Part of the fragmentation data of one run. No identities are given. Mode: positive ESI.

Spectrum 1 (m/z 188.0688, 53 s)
mz,intensity
188.0676,100
146.0621,49
142.0316,21
123.0826,15
166.0844,13
179.0233,12
150.0635,12
79.0511,12
163.9395,12
170.0861,12
115.0854,11
144.0697,11
86.0929,10
169.0938,10
171.1045,10
136.0521,9
177.0438,9
159.9736,8
112.1087,8
170.0594,5

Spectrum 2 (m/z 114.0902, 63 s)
mz,intensity
114.0902,100
81.0575,4
90.9440,4
97.0662,3

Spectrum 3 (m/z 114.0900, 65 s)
mz,intensity
114.0890,100
90.9467,15
92.0016,12
95.9544,9
108.0111,8
86.0915,6

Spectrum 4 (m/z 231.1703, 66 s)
mz,intensity
231.1714,100
185.1667,23
192.0666,15
186.0327,14
86.0944,14
223.1077,13
223.0442,12
106.0445,11
181.9922,11
209.0422,11
172.0775,10
129.1018,9
187.0882,9
225.9924,9
227.1073,9
192.9464,8
216.9833,8
88.0381,8
203.1803,8
216.9431,8
84.0892,7
97.9895,7
215.9975,7
218.1152,7
153.0386,6
174.1054,6
210.0661,6
216.1058,6
191.1371,6
203.0665,6

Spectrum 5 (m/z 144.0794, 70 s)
mz,intensity
144.0804,100
117.0699,12
85.0405,7
125.9460,5
125.9944,4
118.0679,3

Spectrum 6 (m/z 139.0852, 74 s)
mz,intensity
139.0854,100
96.0660,10
116.9901,7
97.0768,6
97.0310,6
95.0536,5
113.9577,4
122.0592,4
98.9538,4

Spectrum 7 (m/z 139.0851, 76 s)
mz,intensity
139.0846,100
124.0600,13
94.0650,3
98.9761,2
96.0799,2

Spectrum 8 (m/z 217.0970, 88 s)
mz,intensity
217.0985,100
144.0813,74
202.1332,11
97.1029,10
155.0593,9
146.0656,8
93.0477,8
122.9733,6
203.1519,6
173.1024,6
159.0945,5
143.0693,5
145.0819,5
207.1143,4
118.0572,4

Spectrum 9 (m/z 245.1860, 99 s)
mz,intensity
86.0941,100
245.1865,76
132.1002,16
87.0965,15
147.1095,12
117.0491,11
236.1458,11
199.1070,9
220.0822,9
182.1599,9
198.9857,9
158.0117,8
229.0141,8
171.9683,7
180.0601,7
223.1190,7
112.0750,7
149.1059,6
171.0559,6
229.0892,6
236.0719,6
200.0406,6
216.9895,6
168.1031,6

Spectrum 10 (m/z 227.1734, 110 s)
mz,intensity
227.1754,100
214.0892,22
149.0823,6
199.1790,4
191.0896,4
195.0568,4
161.1042,4
140.0520,4
186.9208,3
208.0514,3
110.0703,3
121.0976,3
158.0873,3
182.1557,3
184.9707,3
188.0721,3
168.0805,3
181.9489,2

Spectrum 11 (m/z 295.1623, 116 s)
mz,intensity
136.0738,100
137.0748,12
205.1532,10
86.0576,9
119.0304,9
119.0461,9
133.0303,9
156.0788,8
151.9478,8
91.0527,6
92.0565,5
226.1075,5
261.2888,5
293.1310,5
260.7560,4

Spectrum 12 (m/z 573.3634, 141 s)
mz,intensity
269.1747,100
251.1623,15
270.1790,15
233.1514,12
179.1055,8
215.1408,8
193.1163,7
131.0838,6
234.1581,5
86.0927,5
105.0686,4
130.0850,4
135.0680,4
149.0953,4
147.1178,4
173.1326,4
562.7485,4
110.0714,3
191.1283,3
191.1496,3
121.0965,3
145.1031,3
549.2095,3
177.1642,3
243.1329,3
159.0790,3
276.1037,3
192.1399,3
95.0856,3
136.0667,3
225.1097,3
252.1613,3
347.1122,3
359.1457,3
129.0661,3
340.1863,3

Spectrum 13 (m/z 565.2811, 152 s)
mz,intensity
565.2790,100
110.0715,41
84.0802,36
120.0787,27
84.0394,27
164.0687,26
180.0975,26
547.6337,24
433.5231,22
295.1645,21
310.1442,21
560.2076,21
318.1762,20
345.1512,20
249.0891,17
167.0813,16
563.2453,16
478.0024,16
222.1049,16
213.1719,15
502.2133,15
128.0692,15
296.1449,15
352.1419,15
502.9170,15
111.0752,14
187.1487,14
313.1226,14
376.0976,14
455.2727,14
539.6960,14
548.2354,14
121.0872,14
130.0591,14
168.0641,14
228.1604,14

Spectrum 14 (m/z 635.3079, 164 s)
mz,intensity
343.1645,100
635.3071,34
344.1709,31
633.3389,19
269.1290,19
89.0589,12
211.1189,11
136.0742,8
209.1057,8
195.0943,8
224.1310,7
239.1463,7
133.0834,7
164.0668,7
225.1397,6
177.1144,6
284.1484,5
510.2179,5
223.1191,5
270.1304,4
512.2366,4
511.2316,4
129.1006,4
288.1473,3
196.0988,3
283.1461,3
197.1089,3
346.1854,3
86.0958,3
257.1288,3
122.0619,3
180.1018,2
110.0687,2
167.0742,2
183.0754,2
578.8044,2

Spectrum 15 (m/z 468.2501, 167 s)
mz,intensity
344.1725,100
468.2508,73
285.1609,56
211.1220,47
345.1703,33
269.1250,31
212.1256,30
270.1356,24
225.1343,22
110.0694,20
197.1068,19
226.1414,16
343.1627,16
286.1561,15
156.0744,14
166.0856,14
466.2912,13
283.1558,13
209.1066,12
210.1157,11
133.0886,11
183.0904,11
224.1237,10
120.0788,10
134.0586,10
257.1271,9
180.1005,9
213.1367,9
299.1654,8
121.0882,8
385.6910,8
84.0826,7
301.1562,7
195.0893,7
466.1947,7
111.0707,7

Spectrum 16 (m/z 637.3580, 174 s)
mz,intensity
591.3168,100
466.2335,71
468.2482,37
344.1750,33
467.2367,26
438.2054,23
211.1222,21
348.2062,20
343.1662,20
592.3203,18
299.1372,17
198.1156,17
301.1547,15
269.1255,13
335.1860,11
394.2093,11
285.1576,11
304.1425,11
212.1292,10
210.1149,10
302.1671,9
593.3275,9
224.1279,9
183.0904,8
257.1299,8
225.1321,8
164.0672,8
285.1218,8
255.1106,7
333.1852,7
452.2241,7
270.1315,7
209.1088,7
197.1017,7
271.1359,6
349.2039,6

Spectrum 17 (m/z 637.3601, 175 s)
mz,intensity
466.2321,100
591.3159,94
468.2451,69
344.1744,60
467.2371,47
387.1885,33
592.3179,28
343.1637,28
285.1621,24
593.3291,21
589.3151,20
438.2018,18
269.1260,17
211.1247,17
408.2289,17
283.1465,15
348.2056,15
358.1600,14
333.1849,14
465.2236,14
594.3381,14
635.3471,14
197.1032,14
299.1352,14
394.2147,13
349.2113,12
335.1968,12
388.1969,11
345.1738,11
225.1370,10
300.1435,10
590.3058,10
268.1160,10
589.2656,9
452.2213,9
286.1325,9

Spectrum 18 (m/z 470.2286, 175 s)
mz,intensity
345.1440,100
346.1486,19
213.1033,11
470.2266,11
213.1354,6
184.1013,5
317.1465,5
239.1181,4
180.1009,4
284.1247,4
467.2506,4
347.1492,4
267.1131,4
467.2297,3
281.1348,3
199.1234,3
181.0953,3
468.2426,3
468.2072,3
318.1502,3
327.1256,3
227.1185,3
468.3168,2
166.0476,2
265.1320,2
285.1345,2
405.1771,2
394.2034,2
156.0851,2
183.0903,2
124.0779,2
145.1029,2
242.1275,2
266.1221,2

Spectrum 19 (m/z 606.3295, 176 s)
mz,intensity
358.1743,100
606.3280,74
301.1523,54
359.1787,40
166.0880,34
180.1025,28
181.0919,26
285.1391,24
213.1426,22
343.1677,22
299.1349,21
164.0647,21
168.1010,20
225.1204,20
302.1716,20
357.1772,20
86.0939,18
297.1554,18
291.1710,18
483.2213,18
466.2282,17
226.1337,17
265.1208,17
233.1053,16
215.0798,15
537.5493,15
270.1312,14
330.1547,14
284.1274,14
150.0892,14
211.1230,14
344.1851,13
208.0851,13
255.1496,13
273.1572,13
348.2096,13

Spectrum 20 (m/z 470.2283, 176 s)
mz,intensity
345.1443,100
346.1490,19
470.2289,14
213.0986,3
317.1479,3
467.2332,2
299.1373,2
347.1509,2
162.0908,2

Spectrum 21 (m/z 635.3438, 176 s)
mz,intensity
387.1925,100
511.2687,26
358.1498,24
388.1948,18
299.1374,18
589.3010,18
466.2356,17
464.2188,14
271.1429,14
269.1237,13
346.1950,13
211.1237,11
197.1061,10
226.1093,10
510.2649,10
512.2722,10
270.1330,9
465.2228,9
357.1431,8
333.1888,8
406.2097,8
467.2366,7
635.3522,7
591.3237,7
210.1171,7
300.1460,7
359.1537,6
225.1029,6
297.1219,5
239.1208,5
343.1685,5
301.1561,5
590.2951,5
209.1030,5
331.1655,4
255.1147,4

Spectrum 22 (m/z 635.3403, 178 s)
mz,intensity
387.1876,100
589.3007,65
299.1385,58
591.3207,44
271.1511,43
511.2713,39
86.0968,37
467.2006,33
466.2380,31
346.1864,31
358.1573,30
404.1923,28
180.1034,26
510.2678,26
211.1201,25
220.1036,23
587.2957,23
240.1280,23
468.2118,22
213.0938,22
197.1068,21
276.1095,21
570.3234,21
326.1747,21
359.1658,21
465.2217,21
300.1308,21
198.1147,19
464.2038,19
408.1897,19
469.2227,19
319.1591,18
421.7014,18
209.1050,18
275.1426,17
312.1384,17

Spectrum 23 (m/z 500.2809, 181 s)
mz,intensity
380.3307,100
500.2827,69
381.3350,24
382.3382,9
98.0967,3
364.2901,2
497.2139,2
91.0531,2

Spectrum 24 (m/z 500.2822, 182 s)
mz,intensity
382.3466,100
227.1759,72
351.1953,65
380.3252,58
500.2794,44
457.2217,38
369.2077,31
421.2006,30
381.1677,28
381.3346,21
352.2007,19
157.1022,17
383.3511,17
195.1161,15
197.1295,14
129.0680,14
141.0664,13
399.1772,12
257.1527,12
379.1872,11
289.1544,11
295.1301,11
370.2130,10
363.1567,10
439.2069,10
345.1465,10
179.0852,10
189.0542,10
303.1649,10
143.0830,10
119.0856,9
198.1423,9
182.1075,8
225.1240,8
422.2004,8
168.0894,8

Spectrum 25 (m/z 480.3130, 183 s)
mz,intensity
382.3472,100
383.3490,35
380.3328,22
478.2969,20
381.3318,11
398.3415,7
384.3582,4
358.1556,4
166.0830,3
400.3555,3
237.0964,3
328.3028,3
184.0856,3
151.0785,3
215.0868,3
398.3747,3
148.1156,3
156.0831,3
399.3438,2
359.1367,2
380.2804,2
463.2389,2
93.0647,2
202.0705,2
149.1002,2
359.2080,2
198.1062,2
315.0430,2

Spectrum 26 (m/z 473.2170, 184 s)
mz,intensity
473.2181,100
379.1500,37
301.1563,36
397.1674,27
245.1149,23
95.0478,23
455.2063,21
437.1998,20
237.1285,18
367.1931,17
217.0881,16
427.3150,15
317.1472,14
302.1583,13
167.0832,13
349.1786,13
277.1184,13
361.1472,13
438.2014,13
303.1735,13
273.1228,12
231.1106,12
378.3102,12
199.1473,12
333.1457,11
161.0978,11
147.0777,11
185.0929,11
439.2056,11
166.0875,10
369.1720,10
427.2193,10
229.1167,10
292.1424,10
249.1195,10
269.1855,10

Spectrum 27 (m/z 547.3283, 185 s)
mz,intensity
299.1747,100
300.1782,34
547.3318,31
225.1404,22
239.1595,10
423.2477,9
269.1240,7
209.1072,7
214.0886,6
317.1557,6
196.0965,5
301.1800,5
425.2723,5
211.1264,5
182.0652,5
485.1961,5
237.1153,4
152.0753,4
238.1539,4
499.2260,4
545.3597,4
545.3127,4
424.2425,4
89.0590,4
120.0828,4
422.2418,4
538.8397,4
227.1543,4
221.0805,4
271.1383,4
183.0866,3
164.0705,3
283.1516,3
399.2195,3
381.6607,3
419.1593,3

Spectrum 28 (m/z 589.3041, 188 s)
mz,intensity
589.3032,100
346.1922,67
464.2225,49
465.2257,45
406.2134,29
333.1797,28
466.2323,28
334.1817,20
347.1953,19
348.2064,19
330.1603,18
299.1371,15
343.1735,15
587.3729,15
404.1948,13
318.1594,13
344.1842,11
89.0585,11
211.1237,11
392.1937,10
302.1352,10
447.2161,10
405.2075,9
332.1711,9
225.1356,9
303.1369,9
421.2179,9
286.1123,9
320.1267,9
181.1046,8
331.1809,8
587.2832,8
287.1482,8
120.0891,8
156.0748,8
210.1127,8

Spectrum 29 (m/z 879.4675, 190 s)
mz,intensity
631.3148,100
879.4654,67
507.2395,53
632.3116,52
508.2420,52
434.2079,48
506.2321,35
448.2280,34
343.1578,26
509.2457,23
376.2082,20
449.2265,19
302.1575,18
330.1959,17
316.1759,15
374.1833,15
300.1439,15
210.1118,14
633.3040,14
389.2097,13
375.1861,13
390.2262,12
211.1238,12
256.1204,12
388.1943,12
301.1617,11
180.1045,10
645.2819,9
199.0779,9
376.1646,9
341.1460,9
795.2530,9
236.1287,9
269.1395,9
283.1380,9
212.1254,8

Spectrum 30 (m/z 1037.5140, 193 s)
mz,intensity
517.2449,100
519.2599,85
501.2505,43
518.2475,32
520.2574,26
237.1265,17
441.2262,17
502.2532,16
439.2104,14
199.1117,13
185.0967,12
381.2075,11
245.1266,11
423.2196,11
521.2740,11
223.1121,9
459.2398,9
337.1764,9
351.1960,9
95.0502,9
503.2523,9
215.1080,8
145.0644,8
517.3216,8
159.1142,8
213.0898,8
177.0905,8
387.2011,7
263.1363,7
271.1423,7
301.1588,7
364.1970,7
227.1464,7
405.2047,7
379.1905,7
171.1189,7

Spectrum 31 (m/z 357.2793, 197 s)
mz,intensity
357.2824,100
105.0690,44
121.0997,43
119.0859,41
177.1597,41
235.1705,35
185.1151,27
261.1797,25
137.1290,24
85.0632,23
149.1325,23
133.1002,23
247.1619,21
135.1170,20
215.1759,20
145.1017,20
201.1630,19
243.1528,19
109.0985,19
195.1410,19
175.1403,18
343.1519,18
107.0776,17
159.1194,17
199.1500,17
152.1589,16
147.1098,16
161.1280,16
275.1979,16
95.0874,15
225.1594,15
264.1663,15
83.0866,15
153.0937,15
261.2128,15
161.0878,15

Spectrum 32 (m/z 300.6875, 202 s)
mz,intensity
299.1637,100
180.1014,11
85.0250,10
175.0401,10
300.6886,10
249.1732,9
116.0102,9
258.1632,7
214.1274,7
76.0372,7
109.1009,6
130.0878,5
144.0113,5
273.1544,5
236.1170,5
162.1236,4
262.1319,4
215.1521,4
298.2680,4
289.1227,4
250.1858,4
81.0728,3
259.1438,3
260.2607,3
291.6834,3

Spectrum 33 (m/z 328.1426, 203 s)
mz,intensity
298.1268,100
238.1062,58
328.1447,56
208.1021,37
215.1033,23
299.1331,19
268.1256,18
209.1044,16
289.1258,15
227.1133,14
247.1115,14
200.0883,13
195.0899,12
199.0439,12
222.1006,12
176.0890,11
203.1098,10
121.0653,10
159.0542,10
189.0842,10
130.0624,9
194.1005,9
270.1029,9
323.1615,9
147.0678,9
173.0603,9
200.1257,9
214.1138,9
228.1162,9
93.0560,9
188.0922,9
245.1062,9
200.0527,8
97.0976,8
252.0835,8
262.1201,8

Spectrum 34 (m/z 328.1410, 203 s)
mz,intensity
328.1414,100
298.1290,43
238.1113,9
268.1208,9
299.1367,5
312.1939,5
275.1389,4
239.1263,4
310.1288,3
209.1029,3
193.0740,3
257.1122,3
208.0969,2
259.1126,2
308.1835,2
216.1119,2
168.0624,2
221.0890,2
280.1672,2
289.1154,2
148.0587,2
154.1682,2
212.0076,2
311.8110,2
81.0731,2
169.1219,2
101.0584,2
128.1061,2
247.1266,2

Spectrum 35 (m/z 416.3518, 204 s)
mz,intensity
416.3552,100
133.1010,17
241.1942,17
161.1298,17
414.2964,16
255.2138,15
147.1173,13
171.1049,10
227.1886,10
291.1718,10
193.0285,10
342.1643,10
109.0737,10
169.1286,10
95.0869,9
146.0335,9
163.1232,9
175.1498,9
214.1691,9
329.1987,9
81.0707,8
398.3447,8
216.0568,8
335.1289,8
129.0099,8
167.0750,8
295.1443,8
126.1276,8
152.1420,8
154.0626,8
258.1519,8
119.0844,7
269.1512,7
272.1461,7
307.1334,7
167.1095,7

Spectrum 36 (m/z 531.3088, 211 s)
mz,intensity
531.3105,100
85.0277,11
309.2048,7
207.1785,6
86.0303,6
109.1059,5
310.2105,5
162.0896,5
335.0631,5
430.2292,5
412.1368,5
255.0969,5
298.1779,5
476.2691,5
129.0700,4
152.0799,4
529.3178,4
124.0209,4
201.1048,4
221.1500,4
83.0483,4
109.0624,4
130.0422,4
191.1703,4
431.2826,4
511.3156,4
76.0240,4
97.1030,4
112.0834,4
319.1526,4
386.2193,4
439.2894,4
164.0830,4
263.0412,4
421.2695,4
344.1497,4

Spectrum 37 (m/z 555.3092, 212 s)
mz,intensity
555.3095,100
241.1318,19
422.1539,17
123.1146,16
299.1497,15
147.1186,14
85.0218,12
164.0192,12
305.1287,12
501.3130,12
549.3153,12
328.1986,11
339.6567,11
357.2856,11
518.3322,11
145.0892,11
268.2259,11
321.2392,11
393.1981,11
183.1186,10
116.0710,10
307.1696,10
333.2141,10
254.1669,10
244.1497,9
474.1634,9
517.2094,9
539.2743,9
481.2124,9
514.2386,9
126.0963,9
136.0708,9
171.0634,9
383.1843,9
445.1962,9
95.0850,8

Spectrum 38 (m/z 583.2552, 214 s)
mz,intensity
583.2568,100
297.1229,45
298.1264,8
209.1060,7
299.1335,6
580.3784,6
253.1351,5
285.1604,5
210.1173,4
581.3721,4
237.1021,4
167.0750,3
330.1557,3
238.1095,3
256.1216,3
456.3044,3
226.1089,2
225.1006,2
285.1269,2
464.2303,2
211.1247,2
251.1180,2
300.1161,2
183.0918,2
194.0936,2
281.1277,2
239.1255,2
344.1765,2
331.1633,2
462.1982,2
465.2593,2
182.0957,2
255.1094,2
277.1008,2
302.1272,2
295.1082,2

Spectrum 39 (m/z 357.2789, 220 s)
mz,intensity
357.2804,100
147.1172,22
175.1481,22
215.1787,16
119.0848,15
235.1631,15
243.2081,14
121.1002,13
135.1193,13
133.0979,12
105.0664,12
117.0603,11
261.1841,10
275.2077,10
95.0879,10
145.1029,10
161.1344,9
247.1515,9
123.1167,9
149.1260,9
169.1127,9
257.2202,9
348.0701,9
109.1000,9
81.0706,9
122.1030,9
129.0876,9
337.2463,9
107.0820,8
124.9982,8
232.0597,8
97.0650,8
180.0898,8
193.1201,8
131.0781,7
163.1463,7

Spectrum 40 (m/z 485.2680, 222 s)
mz,intensity
162.1111,100
426.1979,15
163.1149,13
485.2687,7
85.0261,5
427.1836,3
164.1156,3
125.0470,2
129.0699,2
428.1831,2
183.1174,2
267.1553,2
324.1687,2
483.2391,2

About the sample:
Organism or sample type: Homo sapiens
MS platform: maXis
Run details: material: feces; method: reverse phase C18, ESI positive, maXis II; clinical group: healthy; extract: methanol-water (1:1)
Study: twin study
Accession: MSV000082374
